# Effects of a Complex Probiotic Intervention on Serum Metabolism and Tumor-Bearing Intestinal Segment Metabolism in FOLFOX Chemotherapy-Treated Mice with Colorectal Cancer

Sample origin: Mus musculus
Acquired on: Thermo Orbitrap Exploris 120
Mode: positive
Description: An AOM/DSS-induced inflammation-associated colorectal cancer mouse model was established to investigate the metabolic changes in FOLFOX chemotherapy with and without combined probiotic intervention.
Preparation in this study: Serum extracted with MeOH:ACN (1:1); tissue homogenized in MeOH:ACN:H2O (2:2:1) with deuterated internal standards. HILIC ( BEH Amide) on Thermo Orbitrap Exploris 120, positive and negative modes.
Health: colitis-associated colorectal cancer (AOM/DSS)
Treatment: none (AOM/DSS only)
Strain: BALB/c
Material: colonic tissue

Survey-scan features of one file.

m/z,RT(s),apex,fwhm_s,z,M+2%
140.118,8,6.3e5,5,-,-
364.342,14,7.9e5,2,-,-
460.293,14,1.1e6,3,-,-
408.368,14,7.3e5,5,-,-
684.202,15,2.2e6,2,-,-
652.551,16,2.8e6,3,-,-
878.282,16,2.8e6,3,1,63
812.655,16,2.4e6,3,-,-
223.063,16,2.4e6,2,-,-
355.069,16,2.1e6,3,-,-
582.207,16,2.1e6,2,-,-
848.769,16,2.1e6,3,1,-
680.581,16,2.0e6,3,-,-
706.540,16,2.0e6,3,-,-
846.754,16,1.9e6,3,-,-
952.301,16,1.8e6,3,1,-
248.059,16,1.6e6,3,-,-
447.383,16,1.6e6,3,-,-
445.367,16,1.5e6,3,-,-
704.582,16,1.2e6,3,-,-
706.597,16,1.2e6,3,-,-
297.082,16,1.2e6,3,-,-
676.552,16,1.1e6,3,-,-
656.526,16,8.7e5,3,-,-
734.569,16,5.5e5,2,-,-
579.224,16,1.9e6,2,-,-
631.468,16,1.8e6,4,-,-
504.321,16,1.2e6,3,-,-
369.351,16,1.0e6,5,-,-
533.382,16,5.6e5,3,-,-
781.550,16,4.9e5,3,-,-
805.548,16,3.0e5,3,-,-
256.263,17,1.6e6,7,-,-
424.362,17,9.4e5,5,-,-
380.337,17,8.6e5,4,-,-
394.352,17,7.3e5,3,-,-
452.394,17,7.0e5,5,-,-
282.227,18,2.7e6,3,-,-
280.263,18,2.7e6,3,-,-
296.243,18,2.2e6,3,-,-
468.389,18,1.5e6,4,-,-
361.273,18,1.5e6,3,-,-
482.404,18,1.5e6,3,-,-
350.305,18,1.0e6,4,-,-
821.531,18,1.0e6,3,-,-
496.420,18,8.4e5,4,-,-
843.515,18,7.8e5,3,-,-
268.212,18,2.4e6,3,-,-
816.574,18,2.2e6,2,-,-
294.242,18,2.2e6,3,-,-
775.548,18,2.2e6,2,-,-
773.531,18,2.2e6,2,-,-
340.269,18,1.9e6,3,-,-
398.290,18,1.7e6,2,-,-
325.216,18,1.3e6,3,-,-
324.238,18,1.0e6,3,-,-
256.227,18,9.7e5,2,-,-
614.483,18,5.6e5,6,-,-
391.188,18,2.7e5,4,-,-
326.253,19,2.9e6,3,-,-
273.167,19,2.9e6,3,-,-
797.530,19,2.2e6,3,1,-
795.515,19,2.2e6,3,1,-
354.285,19,2.2e6,3,-,-
175.148,19,1.9e6,3,-,-
282.279,19,1.8e6,3,-,-
384.259,19,1.7e6,5,-,-
120.080,19,1.6e6,3,-,-
312.238,19,1.6e6,3,-,-
438.378,19,1.6e6,5,-,-
214.180,19,1.5e6,3,-,-
211.169,19,1.5e6,3,-,-
193.158,19,1.5e6,3,-,-
231.058,19,1.5e6,4,-,-
394.258,19,1.5e6,4,-,-
423.326,19,1.4e6,2,-,-
793.501,19,1.0e6,2,-,-
335.221,19,9.9e5,3,-,-
157.076,19,9.8e5,7,-,-
296.206,19,9.1e5,3,-,-
176.070,19,8.8e5,2,-,-
305.248,19,7.9e5,3,-,-
292.227,19,7.2e5,4,-,-
353.268,19,7.2e5,5,-,-
375.250,19,6.2e5,4,-,-
322.274,19,5.6e5,5,-,-
236.092,19,5.5e5,5,-,-
375.215,19,5.5e5,3,-,-
390.240,19,5.0e5,3,-,-
207.076,20,2.6e6,3,-,-
172.133,20,2.5e6,4,-,-
371.183,20,2.4e6,3,-,-
83.060,20,2.4e6,25,-,-
122.081,20,2.2e6,5,-,-
348.289,20,2.2e6,7,-,-
365.208,20,1.9e6,4,-,-
303.178,20,1.7e6,4,-,-
250.178,20,1.7e6,3,-,-
330.248,20,1.5e6,2,-,-
357.183,20,1.5e6,4,-,-
